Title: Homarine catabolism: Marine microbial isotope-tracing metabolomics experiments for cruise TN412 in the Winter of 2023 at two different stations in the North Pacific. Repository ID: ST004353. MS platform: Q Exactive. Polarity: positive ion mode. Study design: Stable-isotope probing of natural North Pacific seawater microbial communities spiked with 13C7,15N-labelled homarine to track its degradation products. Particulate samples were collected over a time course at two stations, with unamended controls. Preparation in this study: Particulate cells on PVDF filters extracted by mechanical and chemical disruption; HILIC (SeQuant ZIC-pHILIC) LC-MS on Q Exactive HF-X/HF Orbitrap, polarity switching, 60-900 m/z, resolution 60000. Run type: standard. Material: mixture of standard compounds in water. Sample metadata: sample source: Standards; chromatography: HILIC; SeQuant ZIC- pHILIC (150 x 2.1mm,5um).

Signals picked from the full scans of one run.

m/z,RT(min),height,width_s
233.112,10.82,4.6e4,11
83.038,10.82,4.0e4,26
80.980,10.82,2.6e4,6
183.086,10.83,2.4e5,12
165.076,10.83,9.4e4,10
245.049,10.83,9.1e4,11
200.113,10.83,5.8e4,10
67.055,10.83,5.0e4,52
157.029,10.83,4.0e4,12
263.112,10.85,8.4e4,13
69.034,10.85,4.9e4,10
383.218,10.85,4.2e4,13
252.068,10.85,4.1e4,11
91.543,10.85,4.0e4,18
194.078,10.86,1.4e5,9
113.110,10.86,1.2e5,15
204.053,10.86,6.3e4,20
131.034,10.86,4.8e4,10
129.055,10.86,4.0e4,8
158.154,10.86,3.8e4,18
70.066,10.88,1.6e5,7
250.051,10.88,7.6e4,11
184.058,10.88,6.8e4,5
72.045,10.88,3.3e4,8
243.083,10.88,3.2e4,5
163.073,10.89,2.0e5,9
170.093,10.89,1.4e5,15
121.570,10.89,7.5e4,8
161.542,10.89,6.4e4,7
213.094,10.89,6.2e4,17
162.613,10.89,5.6e4,7
207.073,10.89,5.5e4,9
112.051,10.89,5.0e4,6
452.218,10.89,4.9e4,8
226.108,10.89,4.5e4,33
281.110,10.89,3.5e4,16
343.296,10.89,3.2e4,18
242.127,10.91,1.2e5,12
447.159,10.91,1.2e5,13
91.055,10.91,1.1e5,4
225.072,10.91,8.2e4,10
262.060,10.91,6.1e4,9
412.057,10.91,5.8e4,9
185.092,10.91,5.6e4,5
313.176,10.91,3.5e4,14
304.126,10.92,1.5e5,13
95.050,10.92,1.4e5,4
94.546,10.92,9.3e4,22
92.060,10.92,5.2e4,7
197.140,10.92,3.6e4,6
73.066,10.92,3.2e4,12
491.110,10.94,8.0e4,16
111.805,10.94,3.1e4,17
315.158,10.94,3.1e4,11
180.160,10.95,5.2e4,39
257.153,10.95,5.1e4,18
162.985,10.95,4.4e4,37
127.076,10.95,2.8e4,8
161.096,10.97,5.7e4,32
450.078,10.98,8.2e4,16
368.037,10.98,7.8e4,14
102.034,10.98,7.7e4,59
112.051,10.98,5.4e4,9
126.092,10.98,3.9e4,13
110.097,10.98,3.4e4,11
193.134,10.98,3.3e4,32
105.070,11.00,3.9e4,7
73.533,11.00,3.5e4,8
95.050,11.03,8.3e4,6
451.079,11.03,3.5e4,6
431.033,11.03,2.6e4,5
555.021,11.04,4.9e4,8
229.088,11.04,4.1e4,13
340.349,11.04,2.7e4,6
140.107,11.04,2.6e4,8
274.057,11.06,2.8e4,21
156.052,11.06,2.6e4,8
95.019,11.07,3.5e4,10
354.099,11.07,3.2e4,47
236.953,11.07,2.7e4,21
314.002,11.07,2.6e4,9
130.086,11.07,2.5e4,6
95.050,11.09,9.1e4,8
132.966,11.09,2.9e4,10
216.006,11.09,2.7e4,10
113.109,11.11,9.8e4,5
383.218,11.11,3.2e4,11
195.124,11.14,2.3e5,5
144.077,11.14,2.2e5,4
96.056,11.14,2.2e5,5
60.065,11.14,2.2e5,271
135.067,11.14,2.1e5,3
60.057,11.14,1.9e5,5
100.076,11.14,1.7e5,580
233.114,11.14,1.7e5,4
236.114,11.14,1.6e5,5
128.954,11.14,1.6e5,4
105.070,11.14,1.5e5,5
198.124,11.14,1.5e5,4
90.092,11.14,1.4e5,121
103.051,11.14,1.3e5,4
111.067,11.14,1.3e5,4
244.119,11.14,1.3e5,4
129.077,11.14,1.2e5,5
157.097,11.14,1.1e5,6
89.035,11.14,1.1e5,6
72.045,11.14,1.1e5,4
217.108,11.14,1.1e5,4
270.147,11.14,1.0e5,4
115.051,11.14,9.8e4,3
120.056,11.14,9.6e4,5
230.140,11.14,9.5e4,6
243.135,11.14,9.4e4,5
94.546,11.14,9.4e4,25
206.140,11.14,9.1e4,4
159.077,11.14,9.0e4,3
166.072,11.14,8.2e4,5
120.973,11.14,7.9e4,18
241.155,11.14,7.6e4,15
60.058,11.14,7.4e4,8
88.051,11.14,7.4e4,6
186.944,11.14,7.1e4,3
104.107,11.14,5.8e4,7
91.051,11.14,5.2e4,6
277.089,11.15,5.3e4,5
248.170,11.15,3.7e4,15
141.005,11.18,4.1e4,33
110.097,11.18,4.0e4,14
274.274,11.18,3.8e4,99
64.017,11.18,3.8e4,19
111.805,11.18,3.0e4,44
91.030,11.20,6.0e4,26
239.985,11.20,5.6e4,23
232.984,11.20,2.9e4,18
199.006,11.21,3.9e4,19
239.964,11.21,3.1e4,26
95.050,11.23,1.1e5,7
214.972,11.23,2.9e4,23
382.130,11.23,2.7e4,19
91.055,11.24,1.3e5,73
237.987,11.24,1.2e5,27
195.975,11.24,6.1e4,28
245.096,11.24,3.2e4,36
355.369,11.24,2.5e4,5
212.938,11.26,3.5e4,25
112.051,11.28,5.4e4,13
198.009,11.28,3.4e4,14
221.024,11.29,4.0e4,28
314.998,11.29,3.4e4,25
126.092,11.29,3.2e4,94
194.057,11.31,3.8e4,12
414.981,11.31,2.9e4,27
226.180,11.31,2.6e4,21
86.097,11.32,1.7e5,69
113.110,11.32,1.0e5,46
267.977,11.32,2.6e4,9
60.058,11.34,6.8e4,9
290.269,11.34,2.8e4,76
213.094,11.34,2.8e4,12
282.030,11.35,2.9e4,16
102.128,11.35,2.7e4,18
190.019,11.39,4.2e4,12
241.004,11.39,2.9e4,44
340.083,11.39,2.6e4,20
150.027,11.39,2.6e4,30
101.060,11.40,2.8e4,43
376.015,11.40,2.8e4,13
158.081,11.40,2.7e4,20
288.035,11.42,1.2e5,14
94.546,11.42,8.5e4,15
191.015,11.42,3.5e4,12
251.037,11.42,3.4e4,5
199.181,11.42,2.9e4,35
288.999,11.42,2.7e4,18
246.022,11.43,8.2e4,12
287.001,11.43,6.9e4,14
229.011,11.43,6.5e4,12
227.976,11.43,2.9e4,13
273.006,11.43,2.5e4,5
116.002,11.45,9.3e4,35
314.033,11.45,7.8e4,7
204.996,11.45,7.0e4,12
304.013,11.45,4.9e4,8
262.986,11.45,4.5e4,14
108.012,11.45,4.2e4,10
203.962,11.45,2.8e4,11
207.029,11.46,1.2e5,13
148.004,11.46,8.0e4,12
232.042,11.46,6.2e4,12
294.988,11.46,3.8e4,11
123.955,11.46,3.1e4,30
343.296,11.46,2.9e4,20
187.984,11.48,3.5e4,13
265.177,11.48,3.0e4,43
169.986,11.48,2.8e4,15
127.022,11.49,2.6e4,5
112.051,11.51,1.5e5,4
226.053,11.51,2.6e4,43
83.038,11.52,3.2e4,24
103.087,11.55,2.4e5,4
